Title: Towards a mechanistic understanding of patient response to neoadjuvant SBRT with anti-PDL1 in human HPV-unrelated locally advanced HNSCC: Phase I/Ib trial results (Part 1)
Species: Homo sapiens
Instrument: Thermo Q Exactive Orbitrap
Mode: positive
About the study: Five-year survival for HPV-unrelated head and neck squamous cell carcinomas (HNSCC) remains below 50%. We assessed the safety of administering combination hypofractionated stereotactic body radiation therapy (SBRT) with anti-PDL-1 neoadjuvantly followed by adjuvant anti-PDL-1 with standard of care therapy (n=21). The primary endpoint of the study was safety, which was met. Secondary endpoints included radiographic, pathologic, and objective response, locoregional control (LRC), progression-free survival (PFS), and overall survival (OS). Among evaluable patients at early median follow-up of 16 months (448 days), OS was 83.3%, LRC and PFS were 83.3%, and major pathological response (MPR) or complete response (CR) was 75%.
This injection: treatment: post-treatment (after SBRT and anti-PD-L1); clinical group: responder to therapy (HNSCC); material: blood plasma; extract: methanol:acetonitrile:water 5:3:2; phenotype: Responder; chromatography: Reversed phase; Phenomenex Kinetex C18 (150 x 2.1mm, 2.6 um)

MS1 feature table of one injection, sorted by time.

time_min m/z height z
0.79 149.940 3.6e4 -
0.79 150.055 3.3e4 -
0.80 291.951 3.2e5 -
0.80 240.987 1.0e5 -
0.80 336.922 4.0e4 -
0.80 497.927 3.8e4 -
0.80 282.930 3.8e4 -
0.80 235.003 3.1e4 -
0.80 219.966 3.5e5 -
0.80 335.977 1.3e5 -
0.80 299.932 1.2e5 -
0.81 166.053 3.3e5 -
0.81 429.025 2.6e5 -
0.81 490.975 1.9e5 -
0.81 495.930 1.5e5 -
0.81 243.986 1.2e5 -
0.81 327.869 6.8e4 -
0.81 520.139 4.1e4 -
0.81 360.150 3.9e4 -
0.81 171.065 3.7e4 -
0.81 415.964 3.0e5 1
0.81 535.949 1.8e5 1
0.81 517.898 1.1e5 -
0.81 651.981 1.1e5 1
0.81 519.896 1.1e5 -
0.81 749.957 5.1e4 -
0.81 325.871 5.0e4 -
0.81 492.972 4.9e4 -
0.81 227.164 3.5e4 -
0.82 125.023 2.6e5 -
0.82 439.979 2.4e5 -
0.82 201.956 1.9e5 -
0.82 459.954 1.8e5 1
0.82 647.024 1.5e5 -
0.82 207.050 1.3e5 -
0.82 229.155 9.8e4 -
0.82 101.024 7.1e4 -
0.82 492.899 6.9e4 -
0.82 119.049 6.7e4 -
0.82 155.081 4.8e4 -
0.82 299.257 4.6e4 -
0.82 221.117 3.9e4 -
0.82 239.095 6.0e4 -
0.82 167.081 4.9e4 -
0.82 169.097 3.9e4 -
0.83 177.028 3.2e5 -
0.83 171.029 2.8e5 -
0.83 631.006 2.7e5 1
0.83 629.998 2.4e5 -
0.83 630.192 2.2e5 -
0.83 433.977 2.0e5 -
0.83 208.365 1.9e5 -
0.83 211.776 1.8e5 -
0.83 616.038 1.6e5 -
0.83 807.061 1.5e5 -
0.83 839.051 1.2e5 -
0.83 160.060 1.2e5 -
0.83 436.984 1.1e5 -
0.83 391.987 1.1e5 -
0.83 168.065 9.2e4 -
0.83 213.261 8.4e4 -
0.83 119.034 8.4e4 -
0.83 216.794 8.1e4 -
0.83 122.060 7.4e4 -
0.83 216.123 7.2e4 -
0.83 482.154 6.4e4 -
0.83 113.024 6.4e4 -
0.83 347.977 6.3e4 -
0.83 122.071 6.1e4 -
0.83 600.058 6.0e4 -
0.83 166.050 5.8e4 -
0.83 133.049 5.7e4 -
0.83 138.091 5.6e4 -
0.83 118.065 5.5e4 -
0.83 127.058 4.9e4 -
0.83 174.076 4.7e4 -
0.83 109.065 4.7e4 -
0.83 391.283 4.6e4 -
0.83 173.081 4.5e4 -
0.83 109.029 4.4e4 -
0.83 196.126 4.0e4 -
0.83 208.096 4.0e4 -
0.83 121.101 4.0e4 -
0.84 152.034 3.0e5 -
0.84 180.029 2.9e5 -
0.84 594.114 2.3e5 -
0.84 103.039 2.2e5 -
0.84 216.050 2.0e5 -
0.84 198.040 1.5e5 -
0.84 172.097 7.7e4 -
0.84 189.005 7.3e4 -
0.84 192.050 6.5e4 -
0.84 164.070 6.5e4 -
0.84 84.021 6.2e4 -
0.84 166.058 6.0e4 -
0.84 182.092 5.4e4 -
0.84 142.123 5.0e4 -
0.84 112.051 4.8e4 -
0.84 209.154 4.1e4 -
0.85 189.039 8.7e4 -
0.85 161.044 7.6e4 -
0.85 142.050 7.3e4 -
0.85 165.039 6.2e4 -
0.85 174.112 5.7e4 -
0.85 203.081 5.4e4 -
0.85 241.154 4.6e4 -
0.85 125.107 2.9e5 -
0.85 213.068 1.1e5 -
0.85 115.003 1.1e5 -
0.85 385.060 9.0e4 -
0.85 213.185 7.8e4 -
0.85 155.081 5.8e4 -
0.85 411.023 5.7e4 -
0.85 105.019 5.1e4 -
0.85 97.065 3.3e4 -
0.86 324.128 1.9e5 -
0.86 294.101 1.7e5 -
0.86 232.521 1.5e5 -
0.86 464.130 1.5e5 -
0.86 441.978 1.4e5 -
0.86 404.034 1.3e5 -
0.86 199.169 8.4e4 -
0.86 469.999 8.2e4 -
0.86 183.138 8.2e4 -
0.86 557.173 7.1e4 -
0.86 269.211 6.6e4 -
0.86 197.153 6.3e4 -
0.86 195.102 4.8e4 -
0.86 874.935 4.4e4 -
0.86 144.138 4.1e4 -
0.86 152.082 4.8e4 -
0.86 179.106 4.4e4 -
0.87 135.080 9.1e4 -
0.87 391.108 6.4e4 -
0.87 170.045 4.8e4 -
0.87 442.975 1.5e5 -
0.87 199.133 5.5e4 -
0.87 137.079 5.0e4 -
0.87 227.022 4.8e4 -
0.88 99.045 2.8e5 -
0.88 115.039 2.6e5 -
0.88 480.156 2.0e5 -
0.88 599.056 1.7e5 -
0.88 390.111 1.2e5 -
0.88 128.062 7.6e4 -
0.88 200.128 7.6e4 -
0.88 406.138 7.0e4 -
0.88 233.138 5.8e4 -
0.88 617.038 5.6e4 -
0.88 859.970 5.4e4 -
0.88 145.041 5.0e4 -
0.88 520.984 3.8e4 -
0.88 288.983 3.5e4 -
0.88 263.148 3.0e4 -
0.88 235.092 3.5e5 -
0.88 111.056 1.6e5 -
0.88 328.983 1.2e5 -
0.88 236.149 1.1e5 -
0.88 227.200 1.0e5 -
0.88 408.032 8.0e4 -
0.88 451.988 7.6e4 -
0.88 154.050 7.1e4 -
0.88 601.045 6.8e4 -
0.88 184.097 5.5e4 -
0.88 536.165 5.0e4 -
0.88 633.007 5.0e4 -
0.88 194.081 4.8e4 -
0.88 290.978 4.4e4 -
0.88 539.146 4.4e4 -
0.88 188.128 4.3e4 -
0.88 150.055 3.6e4 -
0.88 130.159 3.5e4 -
0.89 186.076 8.6e4 -
0.89 225.043 8.2e4 -
0.89 156.077 4.5e4 -
0.89 297.242 4.1e4 -
0.89 162.058 7.4e4 -
0.91 166.026 1.1e5 -
0.91 145.513 6.9e4 -
0.91 168.123 6.5e4 -
0.91 198.097 5.7e4 -
0.91 115.050 5.2e4 -
0.91 198.992 4.6e4 -
0.91 71.050 4.5e4 -
0.91 684.202 4.1e4 -
0.91 256.030 3.7e4 -
0.91 253.216 3.5e4 -
0.91 117.055 1.5e5 -
0.91 177.087 1.4e5 -
0.91 224.067 8.3e4 -
0.91 538.036 8.1e4 -
0.91 281.008 5.9e4 -
0.91 424.011 5.9e4 -
0.91 189.087 4.1e4 -
0.91 116.043 3.6e4 -
0.91 117.074 3.2e4 -
0.92 157.021 1.4e5 -
0.92 429.025 1.4e5 -
0.92 252.972 1.1e5 -
0.92 204.086 9.2e4 -
0.92 127.087 7.3e4 -
0.92 204.019 6.6e4 -
0.92 111.092 5.5e4 -
0.92 329.006 5.4e4 -
0.92 153.054 5.1e4 -
0.92 166.050 5.0e4 -
0.92 243.986 4.8e4 -
0.92 186.112 4.4e4 -
0.92 171.065 3.8e4 -
0.92 150.091 3.5e4 -
0.92 173.081 3.1e4 -
0.92 305.967 1.1e5 -
0.93 149.045 1.6e5 -
0.93 428.977 1.2e5 -
0.93 289.980 6.8e4 -
0.93 460.961 5.1e4 -
0.93 268.978 4.8e4 -
0.93 169.097 3.1e4 -
0.93 146.060 3.0e4 -
0.94 423.007 3.1e5 -
0.94 155.081 5.2e4 -
0.94 150.055 3.3e4 -
0.94 167.055 2.8e5 -
0.94 262.997 1.5e5 -
0.94 332.977 5.8e4 -
0.94 185.153 4.9e4 -
0.94 261.009 4.5e4 -
0.95 121.040 3.6e4 -
0.95 137.071 3.2e4 -
0.95 154.518 6.0e4 -
0.96 201.148 3.2e4 -
0.98 272.007 1.4e5 -
0.98 87.045 1.3e5 -
0.98 235.003 6.5e4 -
0.98 157.122 6.4e4 -
0.98 313.034 5.1e4 -
0.98 112.067 3.9e4 -
0.98 135.117 3.4e4 -
0.98 101.035 3.1e4 -
0.98 227.022 3.0e4 -
0.98 745.870 1.5e5 1
0.98 127.075 9.2e4 -
0.98 276.986 9.1e4 -
0.98 262.038 4.0e4 -
0.98 171.065 3.6e4 -
0.98 190.107 3.4e4 -
0.98 109.076 3.0e4 -
0.99 75.101 4.2e4 -
1.00 80.025 3.9e4 -
1.00 307.024 3.7e4 -
1.00 159.065 3.7e4 -
1.00 126.046 2.7e4 -
1.00 140.070 8.1e4 -
1.00 196.154 5.0e4 -
1.00 226.084 4.9e4 -
1.00 95.044 4.9e4 -
1.01 109.065 2.9e4 -
1.02 153.066 2.1e5 -
1.02 371.020 3.6e4 -
1.02 152.995 3.1e4 -
1.02 357.066 3.0e4 -
1.03 779.855 9.8e4 -
1.03 116.053 7.1e4 -
1.03 335.977 6.6e4 -
1.03 347.012 4.2e4 -
1.03 130.159 3.9e4 -
1.03 657.226 3.5e4 -
1.03 211.133 2.8e4 -
1.03 315.079 1.8e5 -
1.03 179.106 3.2e4 -
1.04 828.785 8.0e4 -
1.04 195.102 3.7e4 -
1.04 181.988 3.0e4 -
1.04 520.138 2.7e4 -
1.05 153.998 7.3e4 -
1.05 121.101 4.3e4 -
1.05 227.022 2.6e4 -
1.06 113.096 2.8e4 -
1.06 117.074 2.6e4 -
1.07 98.513 2.9e5 -
1.07 109.023 3.8e4 -
1.07 94.066 3.6e4 -
1.07 150.091 3.1e4 -
1.07 346.009 3.3e5 -
1.07 148.018 1.9e5 -
1.07 508.188 1.2e5 -
1.07 434.169 1.2e5 -
1.07 145.035 9.9e4 -
1.07 224.076 9.5e4 -
1.07 140.071 9.3e4 -
1.07 229.032 9.3e4 -
1.07 324.216 7.9e4 -
1.07 185.023 6.7e4 -
1.07 672.829 6.6e4 -
1.07 207.050 5.8e4 -
1.07 161.044 5.6e4 -
1.07 174.953 5.5e4 -
1.07 173.030 5.5e4 -
1.07 208.039 5.4e4 -
1.07 240.180 4.6e4 -
1.07 154.967 4.0e4 -
1.07 727.835 3.9e4 -
1.07 174.034 3.7e4 -
1.07 172.206 3.4e4 -
1.07 204.123 3.3e4 -
1.07 135.102 3.3e4 -
1.07 128.082 3.1e4 -
1.07 95.050 3.0e4 -
1.08 192.065 3.4e4 -
1.09 186.112 2.6e4 -
1.09 199.029 7.4e4 -
1.09 180.990 4.3e4 -
1.09 189.039 4.0e4 -
1.09 190.107 3.4e4 -
1.09 195.102 3.4e4 -
1.09 94.546 3.2e4 -
1.09 197.117 3.1e4 -
1.10 176.013 1.2e5 -
1.10 151.061 5.4e4 -
1.10 244.154 4.8e4 -
1.10 100.510 2.7e4 -
1.11 143.040 2.6e5 -
1.11 130.008 2.2e5 -
1.11 121.084 1.4e5 -
1.11 582.207 1.2e5 1
1.11 200.995 5.1e4 -
1.11 152.995 3.5e4 -
1.11 211.133 3.0e4 -
1.11 661.839 3.8e4 -
1.12 110.522 4.1e4 -
1.12 102.013 3.6e4 -
1.12 297.242 3.2e4 -
1.12 332.206 3.1e4 -
1.12 253.216 3.1e4 -
1.12 178.991 5.9e4 -
1.12 435.170 4.6e4 -
1.12 162.007 4.1e4 -
1.12 110.072 3.3e4 -
1.12 168.055 3.0e4 -
1.12 133.101 3.0e4 -
1.12 109.065 3.0e4 -
1.13 126.972 7.3e4 -
1.13 509.188 4.9e4 -
1.13 70.030 4.0e4 -
1.13 217.107 2.9e4 -
1.15 168.016 3.3e4 -
1.15 167.081 3.1e4 -
1.15 120.066 3.1e4 -
1.15 146.063 2.9e4 -
1.16 95.044 3.8e4 -
1.16 73.066 2.8e4 -
1.16 263.149 2.7e4 -
1.18 158.003 3.3e5 -
1.18 75.056 2.2e5 -
1.18 135.003 7.9e4 -
1.18 97.040 4.1e4 -
1.18 172.018 3.6e4 -
1.18 213.983 3.5e4 -
1.18 101.035 3.5e4 -
1.18 90.977 3.3e4 -
1.18 162.998 2.9e4 -
1.18 94.066 2.9e4 -
1.19 151.035 2.3e5 -
1.19 85.077 2.2e5 -
1.19 172.956 1.6e5 -
1.19 87.092 1.0e5 -
1.19 230.070 9.4e4 -
1.19 98.072 7.7e4 -
1.19 126.103 7.0e4 -
1.19 100.051 6.5e4 -
1.19 107.071 5.1e4 -
1.19 140.082 3.9e4 -
1.19 657.226 3.7e4 -
1.19 153.033 3.6e4 -
1.19 89.072 3.4e4 -
1.19 331.284 3.2e4 -
1.19 119.082 3.1e4 -
1.19 190.107 3.1e4 -
1.19 85.040 3.0e4 -
1.19 186.112 3.0e4 -
1.19 131.049 3.0e4 -
1.19 203.091 2.9e4 -
1.19 146.060 2.8e4 -
1.20 156.042 7.5e4 -
1.20 115.964 6.3e4 -
1.20 117.066 5.1e4 -
1.20 150.014 5.0e4 -
1.20 241.104 3.9e4 -
1.20 75.101 3.8e4 -
1.20 91.028 3.7e4 -
1.20 95.050 3.4e4 -
1.20 350.029 3.1e4 -
1.20 211.133 3.0e4 -
1.20 109.076 2.8e4 -
1.20 141.051 2.4e4 -
1.20 131.082 6.7e4 -
1.20 125.043 3.1e4 -
1.22 171.076 2.9e4 -
1.22 174.076 2.6e4 -
1.22 150.055 2.5e4 -
